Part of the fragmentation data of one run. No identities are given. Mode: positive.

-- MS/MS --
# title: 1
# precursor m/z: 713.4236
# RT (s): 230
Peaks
84.040/147
102.070/161
123.114/205
184.009/145
216.122/999
217.126/145
275.120/173
285.215/170
287.190/180
295.168/136
297.152/157
298.202/274
492.895/157
499.300/175
499.332/223
512.946/138
534.936/136
539.350/136
540.126/136
581.389/131
593.255/131
713.417/232

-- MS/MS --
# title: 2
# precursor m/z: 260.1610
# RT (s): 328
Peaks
97.990/119
103.050/91
106.036/105
109.098/89
116.048/196
130.060/193
130.882/93
144.045/93
147.064/168
158.056/309
159.065/999
162.052/193
172.071/309
173.017/104
175.059/165
184.074/252
186.067/93
186.090/470
186.119/105
217.064/124
217.084/113
260.161/187

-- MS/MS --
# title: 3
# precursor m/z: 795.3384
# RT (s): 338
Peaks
129.096/82
147.064/86
203.179/67
286.072/70
322.979/69
388.036/79
406.286/118
409.160/999
409.253/94
410.160/346
411.164/138
420.941/89
435.142/72
472.079/83
493.216/76
550.999/91
607.001/89
684.020/76
689.088/76
709.367/70
735.025/73
793.225/66

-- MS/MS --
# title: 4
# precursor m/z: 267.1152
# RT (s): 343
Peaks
91.047/128
93.059/81
110.971/81
120.049/98
130.062/189
130.081/111
132.042/88
132.077/79
141.066/175
144.043/77
158.056/126
159.065/999
161.061/115
168.078/84
172.070/232
183.064/140
184.087/174
186.094/103
200.103/89
221.078/113
236.103/108
249.142/83

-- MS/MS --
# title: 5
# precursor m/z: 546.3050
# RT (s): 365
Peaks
85.023/109
86.091/101
107.084/248
119.082/999
120.086/208
130.082/113
131.112/105
132.100/183
133.063/107
135.077/472
147.064/115
181.079/120
204.107/122
218.135/126
235.130/103
296.087/113
377.250/105
415.210/128
437.192/298
438.192/199
489.141/187
491.131/128

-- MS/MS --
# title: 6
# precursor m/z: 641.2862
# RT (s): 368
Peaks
111.044/91
119.082/88
175.044/101
178.055/94
211.200/140
228.150/95
233.071/244
233.095/110
245.085/106
254.086/113
267.029/95
300.110/999
367.148/602
367.716/88
368.162/164
434.183/416
434.682/293
435.184/208
435.698/89
437.189/131
438.200/184
599.074/94

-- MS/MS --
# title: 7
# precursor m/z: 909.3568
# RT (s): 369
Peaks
328.203/41
384.782/36
415.195/42
437.057/37
437.193/999
438.194/206
439.187/82
446.895/37
489.133/57
490.144/46
491.133/44
492.136/51
493.113/39
493.339/68
494.338/45
495.149/64
496.167/35
497.149/45
499.161/126
500.243/40
509.131/55
754.901/38

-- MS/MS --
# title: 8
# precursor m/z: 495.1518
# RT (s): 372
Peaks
87.051/158
100.073/104
119.085/140
149.131/118
184.080/151
202.105/120
221.075/115
241.971/102
267.066/113
276.055/146
306.271/102
334.721/153
349.230/109
369.010/127
411.182/122
432.998/102
437.192/999
437.261/120
438.199/395
438.239/104
439.198/115
478.321/138

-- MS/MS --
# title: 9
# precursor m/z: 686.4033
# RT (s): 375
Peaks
123.111/78
134.996/69
147.057/76
199.069/86
237.214/103
244.140/71
244.802/83
270.183/543
270.236/75
271.180/214
272.138/69
272.198/999
272.256/74
273.201/346
324.178/89
377.756/79
437.191/147
449.156/92
450.689/75
545.472/71
588.972/74
629.451/78

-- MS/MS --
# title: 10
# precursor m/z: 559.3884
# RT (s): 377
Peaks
199.013/142
213.082/109
221.107/101
224.204/101
250.741/115
255.152/138
272.199/999
273.206/243
287.975/105
288.194/396
289.193/346
290.199/105
327.249/107
332.879/96
343.204/130
355.109/136
391.176/103
397.068/103
418.376/113
467.195/121
473.187/105
534.104/96

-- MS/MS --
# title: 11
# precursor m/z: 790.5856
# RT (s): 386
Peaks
115.068/89
117.087/366
120.001/94
176.143/87
184.070/999
184.112/117
185.073/89
216.927/142
233.178/171
287.055/87
291.222/108
299.284/94
374.710/112
505.093/93
508.606/89
509.943/110
526.132/128
540.954/93
542.319/100
577.270/89
605.553/292
625.518/98

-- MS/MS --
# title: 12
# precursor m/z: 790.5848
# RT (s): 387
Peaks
115.073/104
117.086/373
135.005/146
184.070/999
185.081/90
208.950/114
232.920/92
233.171/259
233.946/92
290.958/106
330.082/97
337.082/92
339.275/111
351.243/118
419.268/97
438.875/90
516.076/94
548.060/99
599.226/95
605.549/128
607.560/161
787.614/94

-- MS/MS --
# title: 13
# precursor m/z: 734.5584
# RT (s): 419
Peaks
125.996/130
139.006/94
165.093/111
184.012/125
184.071/999
185.073/319
193.046/97
244.088/113
254.045/85
255.203/99
257.160/92
285.014/89
289.326/97
353.153/120
496.339/92
542.958/102
575.504/89
591.531/87
592.550/121
595.121/92
716.567/85
718.665/116

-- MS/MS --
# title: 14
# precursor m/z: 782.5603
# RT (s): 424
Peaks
102.090/95
118.095/93
133.100/99
140.064/92
146.978/97
184.070/999
184.103/127
254.983/111
341.163/88
370.932/95
404.245/88
519.408/100
546.069/93
565.168/100
577.517/88
603.536/102
632.652/86
636.653/88
640.164/95
642.611/90
667.471/95
723.507/116

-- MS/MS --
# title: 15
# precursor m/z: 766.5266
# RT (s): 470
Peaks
98.977/125
121.097/140
135.112/117
184.071/999
185.075/158
186.078/117
195.005/220
226.176/113
259.197/111
277.213/125
295.221/119
338.272/129
467.372/217
507.399/211
508.405/164
575.500/123
576.509/289
576.605/146
577.509/181
589.486/181
607.484/183
626.535/150

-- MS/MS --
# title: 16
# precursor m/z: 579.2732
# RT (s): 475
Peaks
112.108/98
119.084/138
135.008/115
140.069/95
146.034/100
162.044/92
164.921/97
229.097/102
232.092/92
317.926/97
321.243/97
334.691/90
336.253/105
370.182/115
385.178/90
395.188/93
439.403/168
440.412/123
445.202/92
559.422/95
576.409/97
579.274/999

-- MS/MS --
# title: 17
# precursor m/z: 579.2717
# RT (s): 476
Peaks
103.050/100
109.096/70
119.080/63
125.004/74
184.077/67
188.150/82
252.264/68
256.261/70
282.285/64
336.370/70
337.205/63
392.320/75
393.218/63
401.166/80
407.317/67
439.409/79
459.139/70
485.306/79
560.409/71
576.422/103
576.524/74
579.277/999

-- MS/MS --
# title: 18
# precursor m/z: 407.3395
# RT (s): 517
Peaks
109.096/22
122.086/20
125.996/23
135.112/20
143.094/24
145.111/21
151.857/20
181.076/21
182.016/25
182.083/136
183.084/39
184.069/78
195.089/49
196.093/32
204.175/19
209.108/22
265.272/20
282.001/19
336.250/19
371.449/22
404.477/21
407.340/999

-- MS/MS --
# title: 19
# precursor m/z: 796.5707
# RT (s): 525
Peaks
76.028/97
122.966/92
136.080/95
146.979/181
184.070/999
184.131/95
285.219/87
339.297/94
369.258/103
410.453/121
423.205/87
472.394/110
522.849/94
613.473/113
655.561/160
657.584/175
663.506/95
667.516/95
737.465/286
737.517/111
738.488/122
739.491/132

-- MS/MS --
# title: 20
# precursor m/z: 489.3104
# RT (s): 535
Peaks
147.113/158
150.123/122
154.114/122
157.022/136
184.068/143
184.881/131
199.055/182
200.060/165
200.851/117
249.066/155
292.272/131
301.213/134
307.110/108
324.106/153
344.111/129
363.155/124
408.325/158
429.278/139
432.290/165
451.166/155
485.289/127
489.310/999

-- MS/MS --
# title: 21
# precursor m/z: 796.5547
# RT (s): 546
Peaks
146.979/405
184.069/999
185.072/131
224.020/105
291.206/105
612.533/114
613.479/223
614.485/204
615.485/178
655.552/136
657.584/134
660.606/130
737.475/293
737.558/264
738.473/175
738.551/109
739.483/194
741.556/203
793.604/117
794.555/109
794.606/150
796.554/296

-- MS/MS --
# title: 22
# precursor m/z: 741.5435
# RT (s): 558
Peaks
81.065/174
120.962/231
123.118/261
135.114/195
146.979/331
164.005/889
184.071/999
558.481/320
559.485/242
560.492/255
577.510/233
599.499/560
601.519/863
603.525/683
605.544/333
680.502/395
682.475/799
683.484/757
684.495/290
697.476/189
698.478/316
741.553/706

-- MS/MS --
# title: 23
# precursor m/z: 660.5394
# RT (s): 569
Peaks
85.098/186
111.113/203
134.102/175
151.148/175
157.088/175
184.068/397
221.134/172
229.137/348
256.297/186
265.159/203
265.272/181
268.270/178
299.251/367
313.271/586
314.277/318
351.259/200
421.240/230
467.368/307
483.260/175
502.495/350
523.467/999
551.325/238

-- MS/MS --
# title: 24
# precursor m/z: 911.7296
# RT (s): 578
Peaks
99.105/191
206.052/167
232.071/223
281.982/223
283.034/200
305.979/388
306.042/185
306.968/162
333.195/159
415.300/185
616.492/159
626.262/170
629.512/182
631.559/256
856.550/159
880.387/167
886.272/167
891.624/159
908.492/159
909.595/215
909.712/729
911.726/999

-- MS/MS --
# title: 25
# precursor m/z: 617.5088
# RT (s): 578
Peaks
97.060/97
112.117/87
175.152/101
179.030/131
199.061/114
239.128/106
251.161/127
330.238/107
339.297/89
346.201/94
353.246/85
365.817/107
383.204/85
447.311/96
466.294/92
505.403/85
550.534/97
615.377/89
615.448/129
615.493/148
615.582/126
617.511/999

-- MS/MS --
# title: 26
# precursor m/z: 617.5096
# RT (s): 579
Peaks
101.054/158
109.098/263
170.168/128
203.126/160
211.036/140
223.149/155
287.277/146
303.235/128
330.238/192
331.253/197
334.219/137
362.263/146
373.122/146
414.328/142
439.175/135
458.735/133
467.376/137
532.347/153
557.351/130
573.381/133
615.585/421
617.509/999

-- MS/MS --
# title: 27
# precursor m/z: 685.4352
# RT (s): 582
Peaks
153.129/93
160.857/93
163.109/96
164.005/142
179.142/127
185.114/89
225.221/85
259.134/88
271.145/102
339.289/93
426.323/92
495.272/149
496.273/100
523.477/187
524.465/95
545.442/200
546.455/144
617.503/91
643.426/116
644.426/106
682.593/117
685.435/999

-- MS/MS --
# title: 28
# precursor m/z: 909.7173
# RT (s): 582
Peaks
149.092/223
162.072/351
165.121/260
211.036/246
222.140/223
242.841/206
247.163/344
268.005/314
275.196/223
305.977/790
313.272/216
333.210/253
508.400/230
513.253/206
577.513/246
583.097/203
591.492/226
615.506/246
683.512/206
740.621/219
741.531/219
909.726/999

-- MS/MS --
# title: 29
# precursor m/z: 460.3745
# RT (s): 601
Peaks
103.052/106
118.116/183
126.067/114
155.088/119
177.083/96
235.048/110
286.245/112
313.127/87
321.021/81
325.793/81
375.367/79
391.309/75
400.179/96
400.322/94
418.221/87
418.329/433
418.400/98
419.328/85
422.333/106
422.370/117
457.360/94
460.376/999

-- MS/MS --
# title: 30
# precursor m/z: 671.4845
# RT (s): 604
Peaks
81.067/173
87.046/106
113.092/112
149.128/129
177.095/140
205.109/127
255.044/127
281.284/118
284.806/127
311.291/239
333.197/150
339.290/150
340.287/119
351.231/131
393.251/133
399.242/114
443.234/106
597.344/116
610.406/106
635.271/112
669.446/173
671.485/999

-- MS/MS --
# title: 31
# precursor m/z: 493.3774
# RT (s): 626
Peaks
111.075/151
126.022/179
253.044/198
289.238/151
297.141/149
309.102/272
310.119/186
336.822/147
354.210/147
354.330/140
362.243/140
365.165/272
366.180/140
375.749/154
381.815/142
405.325/999
406.327/389
433.318/808
434.320/170
451.332/557
454.327/415
454.380/168

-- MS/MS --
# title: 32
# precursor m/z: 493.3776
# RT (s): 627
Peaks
98.979/99
123.076/81
147.116/110
174.020/91
182.081/80
209.102/86
223.122/80
240.147/81
240.745/83
247.976/77
309.103/97
353.110/81
365.167/139
405.326/999
406.327/226
407.336/82
433.322/466
434.323/283
435.312/81
451.330/176
452.341/115
454.325/107

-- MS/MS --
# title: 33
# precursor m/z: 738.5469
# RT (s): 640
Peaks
103.036/54
109.100/49
125.056/60
128.059/51
157.095/44
163.150/50
164.007/158
175.118/46
184.072/114
236.092/55
279.118/44
318.218/49
497.305/47
554.881/55
557.459/70
581.251/47
595.325/46
599.504/123
600.512/57
621.299/47
735.471/54
738.551/999

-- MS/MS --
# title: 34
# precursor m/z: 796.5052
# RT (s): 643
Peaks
107.079/108
124.117/131
125.085/116
155.061/110
184.070/351
260.171/123
377.311/140
542.478/116
545.164/114
612.450/116
615.480/121
667.471/149
725.556/138
726.563/121
727.554/129
737.462/170
738.546/999
739.546/383
740.552/177
759.594/108
794.487/116
794.557/110

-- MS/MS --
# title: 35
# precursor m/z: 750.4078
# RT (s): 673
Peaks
93.063/102
99.076/116
102.094/109
109.108/101
114.136/118
159.135/109
175.129/116
184.069/418
294.192/97
365.292/108
442.272/108
481.334/104
482.530/106
605.542/248
606.543/131
615.484/114
703.679/104
707.962/114
709.378/999
710.387/591
711.375/464
747.489/297

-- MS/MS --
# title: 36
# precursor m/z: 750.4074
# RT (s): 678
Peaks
90.973/50
144.079/47
145.994/52
184.070/184
186.073/54
201.140/48
284.156/64
450.362/48
466.239/55
563.501/52
605.550/66
606.549/70
611.725/48
615.507/116
681.577/57
694.116/49
709.382/999
710.386/708
711.379/563
712.381/251
713.374/102
747.490/123

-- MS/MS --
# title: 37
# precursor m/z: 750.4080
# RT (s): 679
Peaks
87.044/28
101.068/32
113.094/29
120.964/28
124.938/36
166.065/38
184.074/67
268.273/31
283.276/28
577.532/31
595.005/31
621.568/29
630.476/31
645.539/29
693.445/29
709.381/999
710.384/482
711.381/483
712.384/180
713.389/59
747.602/37
748.489/44

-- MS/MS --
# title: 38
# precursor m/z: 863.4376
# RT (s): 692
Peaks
119.085/362
198.866/129
229.123/117
233.188/115
291.214/135
317.103/125
317.213/149
348.192/125
416.210/115
427.248/203
428.258/171
430.249/201
506.208/133
541.280/149
629.938/125
630.492/121
695.470/127
727.445/113
762.466/115
839.684/111
861.516/113
863.449/999

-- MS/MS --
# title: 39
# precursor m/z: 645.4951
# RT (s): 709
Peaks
89.048/156
95.057/122
117.955/129
159.120/115
177.108/126
231.944/133
234.014/117
262.022/108
278.100/110
282.283/133
284.264/108
304.254/110
354.893/135
382.851/108
399.211/126
576.490/189
577.490/115
599.471/113
602.521/117
608.419/999
643.500/214
645.488/122

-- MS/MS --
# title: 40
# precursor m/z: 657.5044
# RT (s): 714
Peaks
127.074/45
131.028/41
135.114/52
162.047/44
169.158/51
173.124/42
242.841/44
265.245/44
319.225/98
321.234/42
339.282/52
351.261/43
363.239/49
375.250/52
377.265/125
400.247/42
439.417/46
482.779/51
544.993/46
596.572/44
655.479/44
657.505/999

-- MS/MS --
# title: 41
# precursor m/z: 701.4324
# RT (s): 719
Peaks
67.026/67
137.091/61
153.124/66
177.073/78
184.071/418
184.109/84
189.079/60
193.014/69
302.233/73
326.294/66
337.280/76
345.190/58
367.329/61
542.196/58
576.492/59
586.450/59
624.395/133
631.498/86
644.592/59
645.369/999
646.373/471
647.378/105

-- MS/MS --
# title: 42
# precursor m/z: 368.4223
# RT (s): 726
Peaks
88.071/152
95.081/97
109.102/111
133.098/176
135.091/121
135.114/140
159.115/104
162.047/169
173.124/147
213.103/104
214.131/123
243.216/121
263.130/133
264.140/147
281.121/99
295.141/101
308.167/118
324.323/345
325.220/183
325.324/130
338.211/109
368.422/999

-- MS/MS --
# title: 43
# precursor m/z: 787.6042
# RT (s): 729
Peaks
94.890/102
97.101/87
125.127/92
146.978/90
149.977/107
164.018/124
184.071/999
204.125/102
249.107/87
433.230/112
464.094/94
467.350/90
505.352/114
552.467/107
589.065/104
605.529/152
642.501/102
721.607/90
783.604/94
785.611/124
785.659/97
787.608/307

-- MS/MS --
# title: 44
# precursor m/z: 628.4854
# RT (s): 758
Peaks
95.082/37
107.081/37
125.124/30
131.025/34
149.125/35
178.015/27
243.159/26
313.271/65
327.200/31
342.375/27
343.211/29
355.275/32
388.843/34
474.523/25
551.919/26
559.910/31
560.498/999
561.499/449
562.501/119
563.507/39
593.518/28
626.556/30

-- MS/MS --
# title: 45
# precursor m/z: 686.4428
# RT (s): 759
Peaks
107.083/106
133.083/77
135.010/82
147.001/75
147.047/68
151.069/79
157.117/102
163.998/65
264.269/111
265.275/78
334.309/79
401.253/77
446.356/71
524.158/86
549.466/70
549.502/74
560.141/74
560.497/999
561.498/451
616.421/68
617.512/68
649.467/77

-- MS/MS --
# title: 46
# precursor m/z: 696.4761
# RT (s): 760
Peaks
117.082/47
133.082/44
203.132/46
204.097/41
219.209/41
233.172/51
311.305/68
315.173/47
339.324/41
341.183/52
476.871/43
505.984/41
560.003/43
560.423/42
560.501/999
560.618/51
561.503/458
562.506/81
563.510/69
584.929/54
633.533/49
694.625/167

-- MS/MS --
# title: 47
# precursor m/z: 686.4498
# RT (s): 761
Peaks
125.125/127
133.082/105
136.071/136
150.099/104
177.113/105
205.106/165
207.104/117
255.118/105
264.263/81
348.993/94
511.359/105
529.741/86
534.377/84
545.467/88
546.443/96
549.478/198
560.502/999
561.502/554
562.508/184
625.007/109
642.427/100
684.319/84

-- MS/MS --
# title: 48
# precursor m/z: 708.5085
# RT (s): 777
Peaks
146.138/137
176.066/153
184.070/349
185.071/276
226.947/139
236.982/157
300.003/141
419.345/137
495.265/477
495.357/178
496.268/148
551.325/659
551.397/150
552.333/372
607.389/999
607.504/153
608.396/390
639.508/146
640.501/178
663.452/864
664.456/531
665.456/406

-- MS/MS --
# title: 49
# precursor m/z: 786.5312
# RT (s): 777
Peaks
80.961/42
87.042/48
123.095/40
124.084/999
125.085/117
127.079/44
146.977/44
151.096/42
164.012/41
184.071/488
185.074/36
254.042/37
312.056/35
335.227/46
397.013/38
400.824/36
551.327/35
560.496/47
561.500/59
649.506/69
725.563/70
784.582/41

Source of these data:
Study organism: Homo sapiens
Mass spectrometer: maXis
Preparation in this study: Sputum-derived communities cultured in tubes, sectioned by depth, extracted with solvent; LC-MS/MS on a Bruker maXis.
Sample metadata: material: sputum culture section
Project: 3D WinCF Tubes
Repository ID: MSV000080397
